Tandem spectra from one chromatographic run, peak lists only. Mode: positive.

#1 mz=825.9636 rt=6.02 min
picco 825.966: 100
picco 767.488: 15
picco 695.897: 15
picco 694.960: 13
picco 602.925: 24
picco 571.943: 14
picco 559.915: 23
picco 473.091: 15
picco 471.859: 18
picco 411.939: 12
picco 387.938: 20
picco 359.914: 12
picco 358.900: 13
picco 357.925: 12
picco 337.893: 33
picco 326.882: 12
picco 315.941: 16
picco 267.992: 22
picco 252.959: 22
picco 252.930: 20
picco 245.895: 29
picco 198.966: 16

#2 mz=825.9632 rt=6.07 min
picco 825.958: 100
picco 740.431: 12
picco 694.951: 11
picco 693.953: 14
picco 490.109: 12
picco 431.957: 11
picco 411.166: 7
picco 376.907: 10
picco 375.899: 8
picco 373.923: 11
picco 361.196: 8
picco 356.857: 11
picco 355.916: 8
picco 340.155: 7
picco 335.913: 28
picco 333.909: 10
picco 315.895: 7
picco 298.149: 11
picco 245.892: 10
picco 241.130: 10
picco 240.894: 14
picco 229.925: 11

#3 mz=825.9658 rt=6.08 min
picco 825.971: 100
picco 822.013: 9
picco 800.048: 9
picco 787.690: 8
picco 768.474: 10
picco 711.927: 8
picco 696.936: 7
picco 693.966: 9
picco 693.922: 8
picco 629.658: 7
picco 622.166: 9
picco 583.949: 7
picco 581.944: 12
picco 579.929: 8
picco 552.531: 9
picco 545.980: 9
picco 469.922: 16
picco 447.910: 8
picco 322.950: 7
picco 277.931: 9
picco 246.871: 7
picco 231.157: 8

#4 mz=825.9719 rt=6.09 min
picco 825.967: 100
picco 767.493: 6
picco 695.955: 13
picco 693.953: 16
picco 581.921: 6
picco 497.228: 8
picco 488.931: 8
picco 486.851: 9
picco 467.135: 6
picco 438.201: 6
picco 395.264: 7
picco 381.902: 7
picco 373.171: 10
picco 370.963: 9
picco 355.918: 13
picco 320.933: 6
picco 315.857: 9
picco 300.938: 12
picco 266.882: 10
picco 240.980: 11
picco 198.975: 10
picco 102.100: 7

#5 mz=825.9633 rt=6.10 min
picco 825.970: 100
picco 784.981: 9
picco 694.947: 10
picco 693.973: 11
picco 681.391: 9
picco 678.949: 12
picco 582.944: 12
picco 543.953: 10
picco 513.238: 10
picco 501.221: 9
picco 469.910: 9
picco 445.979: 12
picco 441.186: 11
picco 437.199: 11
picco 363.904: 9
picco 291.941: 9
picco 287.901: 13
picco 264.096: 15
picco 263.895: 13
picco 262.854: 10
picco 246.930: 12
picco 226.998: 9

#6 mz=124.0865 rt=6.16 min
picco 124.088: 100
picco 114.961: 14
picco 108.961: 5
picco 106.759: 19

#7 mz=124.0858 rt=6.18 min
picco 124.087: 100
picco 124.067: 22
picco 123.077: 15

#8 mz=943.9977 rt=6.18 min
picco 943.990: 100
picco 941.538: 7
picco 940.982: 7
picco 928.498: 8
picco 920.916: 5
picco 815.281: 7
picco 789.493: 7
picco 717.465: 6
picco 645.306: 7
picco 604.235: 10
picco 601.988: 6
picco 593.161: 4
picco 580.967: 5
picco 516.770: 13
picco 453.168: 9
picco 437.161: 8
picco 424.144: 12
picco 363.025: 10
picco 284.160: 6
picco 271.994: 5
picco 251.994: 13

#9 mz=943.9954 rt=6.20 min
picco 943.994: 100
picco 942.091: 14
picco 941.457: 9
picco 781.329: 12
picco 772.326: 14
picco 755.062: 19
picco 733.433: 19
picco 579.374: 18
picco 496.156: 16
picco 474.146: 13
picco 417.144: 13
picco 393.127: 17
picco 327.254: 17
picco 309.019: 10
picco 299.254: 15

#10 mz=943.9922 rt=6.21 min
picco 943.995: 100
picco 706.898: 11
picco 648.453: 8
picco 567.295: 11
picco 563.459: 7
picco 551.486: 13
picco 397.222: 6
picco 376.253: 17
picco 356.995: 9
picco 340.907: 4
picco 323.029: 7
picco 284.127: 13
picco 223.014: 10
picco 151.973: 8

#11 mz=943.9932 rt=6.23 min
picco 943.989: 100
picco 942.367: 10
picco 940.494: 4
picco 921.364: 3
picco 907.050: 4
picco 901.646: 7
picco 881.353: 5
picco 810.040: 4
picco 797.403: 4
picco 768.473: 6
picco 767.435: 3
picco 729.821: 9
picco 628.625: 3
picco 455.107: 5
picco 343.229: 7
picco 305.040: 6
picco 208.068: 4
picco 181.085: 8

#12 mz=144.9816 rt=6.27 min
picco 121.967: 100
picco 121.911: 17
picco 103.071: 21
picco 84.959: 14

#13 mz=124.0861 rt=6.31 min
picco 124.083: 100
picco 124.036: 22
picco 123.115: 9
picco 123.092: 14

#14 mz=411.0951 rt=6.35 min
picco 411.092: 100
picco 409.445: 15
picco 409.258: 16
picco 409.185: 27
picco 371.163: 18
picco 313.200: 18
picco 279.145: 16
picco 262.962: 18
picco 176.949: 15
picco 170.913: 19
picco 114.085: 5

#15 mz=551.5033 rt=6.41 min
picco 551.504: 100
picco 548.641: 4
picco 546.964: 10
picco 533.961: 10
picco 527.022: 6
picco 489.044: 16
picco 419.273: 15
picco 407.943: 21
picco 386.175: 16
picco 341.151: 9
picco 339.942: 29
picco 324.851: 13
picco 228.906: 12
picco 193.200: 18
picco 123.114: 20
picco 115.957: 15
picco 111.120: 24

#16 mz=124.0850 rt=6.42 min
picco 124.084: 100
picco 124.038: 15
picco 123.092: 11

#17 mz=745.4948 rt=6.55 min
picco 745.501: 83
picco 726.683: 12
picco 645.126: 8
picco 629.295: 10
picco 564.076: 9
picco 552.507: 13
picco 551.504: 19
picco 551.420: 6
picco 477.218: 10
picco 441.293: 7
picco 429.228: 7
picco 424.858: 7
picco 424.171: 11
picco 354.115: 16
picco 256.819: 8
picco 251.989: 6
picco 244.197: 15
picco 197.006: 10
picco 195.002: 100
picco 194.975: 9
picco 176.990: 17
picco 129.101: 14

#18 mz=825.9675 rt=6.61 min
picco 825.970: 100
picco 823.525: 12
picco 747.073: 12
picco 694.939: 8
picco 662.954: 14
picco 581.913: 18
picco 563.936: 7
picco 561.920: 7
picco 551.512: 12
picco 521.969: 7
picco 515.970: 7
picco 504.274: 6
picco 503.355: 6
picco 485.216: 14
picco 467.923: 7
picco 450.901: 10
picco 357.888: 7
picco 337.887: 9
picco 294.076: 7
picco 247.895: 7
picco 198.977: 14
picco 177.984: 12

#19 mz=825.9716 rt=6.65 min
picco 825.970: 100
picco 768.481: 13
picco 768.432: 18
picco 767.483: 31
picco 581.874: 11
picco 568.959: 17
picco 500.254: 11
picco 471.923: 11
picco 469.907: 15
picco 462.231: 13
picco 453.205: 10
picco 358.887: 17
picco 355.920: 12
picco 313.911: 12
picco 302.204: 12
picco 254.935: 15
picco 247.895: 11
picco 245.883: 20
picco 243.911: 13
picco 225.128: 10
picco 203.123: 14
picco 198.972: 11

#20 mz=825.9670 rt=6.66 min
picco 767.467: 49
picco 739.435: 40
picco 711.922: 23
picco 707.952: 23
picco 693.948: 26
picco 673.956: 24
picco 609.016: 35
picco 581.925: 41
picco 579.932: 48
picco 479.237: 24
picco 447.915: 31
picco 426.973: 32
picco 356.907: 24
picco 314.145: 30
picco 300.926: 31
picco 283.112: 28
picco 278.955: 33
picco 272.976: 28
picco 248.922: 48
picco 246.912: 26
picco 198.971: 100
picco 195.067: 29

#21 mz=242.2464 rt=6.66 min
picco 242.247: 100
picco 162.005: 6

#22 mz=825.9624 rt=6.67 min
picco 825.969: 100
picco 823.033: 7
picco 777.452: 8
picco 767.406: 7
picco 698.980: 6
picco 580.961: 7
picco 507.280: 8
picco 449.914: 8
picco 447.912: 7
picco 412.877: 8
picco 387.013: 7
picco 337.891: 6
picco 336.151: 9
picco 311.130: 8
picco 299.925: 11
picco 277.006: 11
picco 263.909: 8
picco 247.890: 7
picco 229.915: 10
picco 216.985: 10
picco 141.965: 8
picco 123.097: 6

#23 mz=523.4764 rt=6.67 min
picco 523.473: 100
picco 521.344: 17
picco 433.942: 11
picco 432.751: 17
picco 416.964: 15
picco 335.173: 16
picco 299.256: 19
picco 279.125: 17
picco 268.854: 13

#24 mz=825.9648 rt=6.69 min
picco 825.958: 100
picco 823.027: 13
picco 696.944: 17
picco 695.975: 12
picco 695.931: 12
picco 693.935: 18
picco 655.025: 12
picco 601.095: 15
picco 581.938: 21
picco 552.504: 12
picco 382.914: 17
picco 337.907: 13
picco 335.890: 15
picco 330.962: 15
picco 327.988: 12
picco 322.932: 14
picco 274.960: 24
picco 259.935: 20
picco 257.939: 14
picco 246.902: 16
picco 245.893: 38
picco 188.151: 24

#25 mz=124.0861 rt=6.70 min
picco 124.380: 4
picco 124.363: 3
picco 124.084: 100
picco 123.123: 12
picco 123.091: 12

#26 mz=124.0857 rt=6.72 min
picco 124.087: 100
picco 124.038: 13
picco 123.967: 16
picco 123.091: 12

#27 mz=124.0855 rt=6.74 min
picco 124.520: 5
picco 124.297: 14
picco 124.189: 9
picco 124.086: 100
picco 124.068: 19
picco 123.968: 35
picco 123.376: 16

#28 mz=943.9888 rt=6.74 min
picco 943.994: 100
picco 941.591: 6
picco 941.342: 9
picco 930.530: 7
picco 901.008: 24
picco 768.474: 11
picco 767.503: 39
picco 552.519: 18
picco 490.145: 28
picco 449.046: 20
picco 398.989: 7
picco 325.228: 19
picco 274.898: 15
picco 191.076: 13

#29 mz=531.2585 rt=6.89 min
picco 531.260: 100
picco 488.828: 5
picco 488.307: 13
picco 469.681: 8
picco 394.909: 4
picco 376.177: 5
picco 375.162: 7
picco 321.240: 11
picco 320.116: 9
picco 263.048: 13
picco 256.966: 8

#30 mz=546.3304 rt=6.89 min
picco 533.933: 6
picco 529.212: 8
picco 528.874: 7
picco 509.277: 10
picco 489.299: 7
picco 488.304: 34
picco 487.295: 100
picco 433.241: 8
picco 432.232: 10
picco 431.244: 17
picco 431.221: 10
picco 383.186: 10
picco 377.186: 7
picco 376.173: 13
picco 376.108: 9
picco 375.168: 62
picco 319.105: 22
picco 281.142: 10
picco 266.051: 13
picco 264.053: 8
picco 263.046: 46
picco 195.065: 12

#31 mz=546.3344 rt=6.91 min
picco 509.275: 10
picco 489.735: 6
picco 488.261: 18
picco 487.296: 100
picco 485.797: 9
picco 432.236: 7
picco 431.231: 34
picco 397.153: 11
picco 379.152: 9
picco 375.175: 67
picco 320.110: 22
picco 319.114: 34
picco 307.866: 5
picco 291.085: 12
picco 264.054: 13
picco 263.041: 70
picco 119.084: 22

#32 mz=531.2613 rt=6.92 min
picco 531.258: 100
picco 511.410: 6
picco 488.320: 4
picco 487.302: 3
picco 432.235: 6
picco 347.130: 10
picco 342.898: 6
picco 325.162: 12
picco 270.900: 6
picco 207.037: 10
picco 135.075: 8
picco 125.071: 10
picco 119.081: 3
picco 117.090: 7

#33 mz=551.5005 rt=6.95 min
picco 551.504: 100
picco 549.067: 4
picco 536.842: 3
picco 511.039: 3
picco 510.279: 8
picco 509.283: 11
picco 509.204: 5
picco 493.991: 3
picco 343.197: 5
picco 339.929: 3
picco 337.108: 5
picco 320.110: 4
picco 263.044: 5
picco 208.194: 4
picco 195.008: 3
picco 97.101: 5
picco 96.026: 8

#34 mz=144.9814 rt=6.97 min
picco 144.979: 100
picco 121.968: 91
picco 116.947: 6
picco 103.951: 18
picco 85.037: 15

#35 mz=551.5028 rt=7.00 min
picco 551.502: 100
picco 536.996: 7
picco 512.343: 4
picco 485.728: 3
picco 434.940: 5
picco 377.179: 3
picco 339.221: 6
picco 319.933: 4
picco 269.039: 3
picco 251.122: 6
picco 246.924: 6
picco 207.209: 8
picco 97.097: 9

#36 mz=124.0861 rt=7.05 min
picco 124.088: 100
picco 113.965: 12

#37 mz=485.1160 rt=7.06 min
picco 431.211: 61
picco 364.867: 51
picco 363.189: 67
picco 342.985: 75
picco 318.254: 19
picco 314.753: 30
picco 311.944: 100
picco 124.069: 77

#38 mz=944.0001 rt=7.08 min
picco 818.517: 75
picco 808.381: 98
picco 767.465: 100
picco 561.300: 43
picco 560.521: 88
picco 523.458: 43
picco 499.150: 100
picco 452.254: 47
picco 419.003: 80
picco 393.076: 61
picco 198.967: 61

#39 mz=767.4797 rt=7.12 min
picco 767.481: 100
picco 702.977: 22
picco 586.194: 30
picco 524.461: 23
picco 510.331: 20
picco 476.242: 23
picco 475.249: 17
picco 423.189: 33
picco 405.202: 13
picco 316.084: 14
picco 315.195: 12
picco 299.254: 14
picco 293.225: 14
picco 288.197: 16
picco 279.108: 28
picco 265.876: 13
picco 217.084: 21
picco 216.983: 31
picco 200.973: 13
picco 199.963: 17
picco 198.977: 76
picco 198.953: 20

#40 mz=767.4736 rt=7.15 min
picco 767.484: 100
picco 765.536: 9
picco 765.500: 7
picco 580.534: 7
picco 551.544: 12
picco 520.233: 4
picco 519.242: 11
picco 423.191: 6
picco 423.150: 6
picco 399.212: 9
picco 311.114: 11
picco 299.251: 9
picco 293.201: 10
picco 240.132: 8
picco 198.969: 38
picco 176.036: 10

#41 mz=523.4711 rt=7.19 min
picco 523.472: 100
picco 521.251: 10
picco 520.259: 5
picco 502.603: 14
picco 484.216: 9
picco 377.782: 8
picco 203.066: 8
picco 158.980: 11
picco 125.132: 20
picco 123.117: 11

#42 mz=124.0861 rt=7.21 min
picco 124.086: 100
picco 115.967: 11

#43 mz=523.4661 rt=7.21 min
picco 521.281: 41
picco 311.292: 75
picco 311.139: 42
picco 221.006: 68
picco 195.100: 92
picco 193.083: 100
picco 138.110: 100

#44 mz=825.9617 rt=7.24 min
picco 825.964: 100
picco 822.998: 15
picco 768.503: 21
picco 767.510: 21
picco 711.909: 14
picco 695.937: 18
picco 693.966: 19
picco 673.943: 21
picco 583.955: 15
picco 581.932: 23
picco 566.972: 16
picco 542.849: 13
picco 499.030: 15
picco 471.924: 16
picco 423.188: 14
picco 364.997: 15
picco 319.924: 14
picco 295.114: 17
picco 266.940: 14
picco 257.006: 14
picco 216.991: 15
picco 212.036: 19

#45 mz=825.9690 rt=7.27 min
picco 825.967: 100
picco 823.564: 6
picco 769.497: 11
picco 768.507: 12
picco 767.470: 20
picco 695.927: 12
picco 693.950: 14
picco 676.978: 6
picco 583.939: 7
picco 581.949: 12
picco 545.988: 13
picco 539.934: 9
picco 526.262: 6
picco 525.257: 14
picco 474.135: 8
picco 431.946: 11
picco 407.915: 7
picco 357.888: 8
picco 337.912: 8
picco 284.968: 8
picco 263.900: 12
picco 198.967: 19

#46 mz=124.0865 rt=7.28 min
picco 124.086: 100
picco 124.032: 13
picco 123.087: 6

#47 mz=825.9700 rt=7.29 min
picco 825.958: 100
picco 823.641: 20
picco 789.945: 10
picco 768.487: 36
picco 767.470: 25
picco 739.448: 13
picco 698.945: 10
picco 693.962: 24
picco 583.952: 9
picco 508.250: 13
picco 503.271: 13
picco 497.212: 18
picco 479.231: 20
picco 475.244: 9
picco 394.264: 12
picco 350.935: 20
picco 339.933: 10
picco 335.907: 28
picco 292.167: 10
picco 245.883: 12
picco 199.974: 14
picco 191.956: 16

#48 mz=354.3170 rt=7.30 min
picco 354.318: 100
picco 332.287: 20
picco 332.192: 4
picco 331.956: 7
picco 331.683: 5
picco 331.332: 18
picco 331.302: 76
picco 314.299: 9
picco 314.280: 12
picco 269.059: 7
picco 267.120: 13
picco 245.231: 13
picco 230.137: 15
picco 226.956: 7
picco 223.062: 25
picco 127.097: 26
picco 99.063: 22

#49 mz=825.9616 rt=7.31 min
picco 825.957: 100
picco 823.558: 22
picco 785.026: 16
picco 768.465: 12
picco 767.488: 24
picco 711.931: 10
picco 693.941: 22
picco 677.985: 14
picco 561.931: 14
picco 551.500: 11
picco 539.927: 18
picco 523.465: 12
picco 510.189: 12
picco 449.931: 19
picco 449.871: 21
picco 437.190: 15
picco 362.931: 10
picco 289.049: 17
picco 200.945: 13
picco 198.971: 52
picco 198.941: 15
picco 176.044: 19

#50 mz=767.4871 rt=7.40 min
picco 765.466: 26
picco 731.044: 15
picco 722.741: 20
picco 526.262: 20
picco 497.254: 39
picco 479.209: 40
picco 478.852: 7
picco 475.245: 17
picco 424.176: 20
picco 420.878: 25
picco 402.209: 29
picco 327.301: 25
picco 315.222: 14
picco 310.045: 23
picco 233.018: 20
picco 231.272: 14
picco 221.136: 15
picco 199.980: 20
picco 198.971: 100
picco 182.959: 19

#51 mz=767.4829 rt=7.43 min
picco 767.482: 63
picco 765.451: 7
picco 750.470: 10
picco 704.801: 5
picco 592.405: 13
picco 579.516: 10
picco 525.186: 10
picco 479.209: 14
picco 475.249: 10
picco 475.223: 7
picco 315.217: 15
picco 257.019: 10
picco 198.974: 100
picco 198.931: 7
picco 155.966: 5

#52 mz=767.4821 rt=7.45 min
picco 767.481: 100
picco 750.505: 4
picco 749.479: 4
picco 643.016: 8
picco 581.526: 5
picco 553.277: 5
picco 497.247: 5
picco 497.223: 4
picco 479.219: 5
picco 476.262: 5
picco 475.241: 7
picco 451.211: 5
picco 439.027: 2
picco 425.163: 4
picco 424.208: 3
picco 423.187: 5
picco 287.190: 7
picco 233.169: 2
picco 216.982: 6
picco 198.976: 31
picco 78.984: 5

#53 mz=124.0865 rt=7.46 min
picco 124.086: 100
picco 101.126: 10

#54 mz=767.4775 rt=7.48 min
picco 767.484: 100
picco 579.538: 8
picco 514.328: 7
picco 509.240: 3
picco 503.271: 7
picco 455.112: 9
picco 452.075: 3
picco 369.322: 11
picco 363.173: 6
picco 340.923: 7
picco 317.210: 14
picco 315.219: 13
picco 295.112: 9
picco 233.163: 8
picco 217.155: 9
picco 216.987: 6
picco 211.977: 8
picco 198.972: 60
picco 117.091: 12

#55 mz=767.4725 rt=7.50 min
picco 767.477: 100
picco 725.095: 9
picco 608.823: 7
picco 580.534: 6
picco 503.294: 8
picco 497.227: 14
picco 483.218: 7
picco 423.229: 8
picco 419.400: 8
picco 316.227: 6
picco 315.234: 5
picco 313.210: 9
picco 287.185: 14
picco 257.021: 12
picco 216.952: 7
picco 198.976: 77

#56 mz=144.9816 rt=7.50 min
picco 144.980: 100
picco 131.961: 27
picco 121.964: 51

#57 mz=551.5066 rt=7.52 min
picco 551.499: 100
picco 514.058: 2
picco 514.014: 2
picco 513.497: 2
picco 513.286: 4
picco 507.203: 4
picco 340.204: 4
picco 281.250: 5
picco 253.248: 3
picco 235.242: 5
picco 227.897: 5
picco 217.109: 4
picco 179.170: 6
picco 165.140: 3
picco 123.116: 8
picco 109.085: 5

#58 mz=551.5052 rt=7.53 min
picco 551.501: 100
picco 549.293: 4
picco 548.116: 2
picco 525.960: 2
picco 504.232: 3
picco 308.094: 2
picco 300.980: 3
picco 291.935: 4
picco 283.271: 4
picco 249.929: 4
picco 235.243: 3
picco 220.113: 4
picco 123.114: 3
picco 117.958: 4
picco 115.964: 3
picco 111.115: 2
picco 109.102: 2
picco 95.081: 4

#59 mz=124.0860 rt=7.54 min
picco 124.085: 100
picco 116.968: 12

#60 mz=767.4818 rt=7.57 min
picco 767.480: 100
picco 675.149: 6
picco 579.532: 5
picco 523.494: 5
picco 512.261: 5
picco 485.127: 7
picco 475.234: 6
picco 451.233: 15
picco 451.178: 8
picco 440.854: 4
picco 437.189: 7
picco 424.184: 4
picco 423.186: 5
picco 401.199: 11
picco 309.116: 4
picco 299.248: 7
picco 216.982: 12
picco 210.974: 5
picco 199.976: 5
picco 198.973: 55
picco 124.924: 4
picco 117.094: 8

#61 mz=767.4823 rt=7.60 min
picco 767.483: 100
picco 764.458: 6
picco 593.529: 4
picco 579.525: 4
picco 556.082: 6
picco 543.270: 4
picco 537.464: 5
picco 497.222: 4
picco 475.249: 7
picco 457.238: 4
picco 451.209: 9
picco 424.199: 5
picco 415.279: 4
picco 379.220: 6
picco 365.153: 6
picco 287.181: 7
picco 261.185: 4
picco 257.024: 9
picco 200.985: 11
picco 198.978: 46
picco 178.010: 5
picco 176.139: 8

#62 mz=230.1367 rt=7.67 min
picco 230.137: 100
picco 212.098: 30
picco 173.074: 24
picco 93.071: 34

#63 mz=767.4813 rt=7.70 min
picco 767.480: 100
picco 765.382: 5
picco 752.470: 5
picco 724.174: 3
picco 580.527: 6
picco 503.264: 5
picco 499.234: 6
picco 497.224: 5
picco 476.256: 3
picco 475.227: 8
picco 424.179: 13
picco 423.175: 12
picco 300.252: 9
picco 216.984: 14
picco 198.972: 24
picco 176.995: 7
picco 147.103: 6

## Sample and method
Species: Staphylococcus aureus
MS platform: maXis
Run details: clinical group: atopic dermatitis; material: bacterial isolate extract; extract: ethyl acetate/methanol 50/50, SPE Oasis HLB
Title: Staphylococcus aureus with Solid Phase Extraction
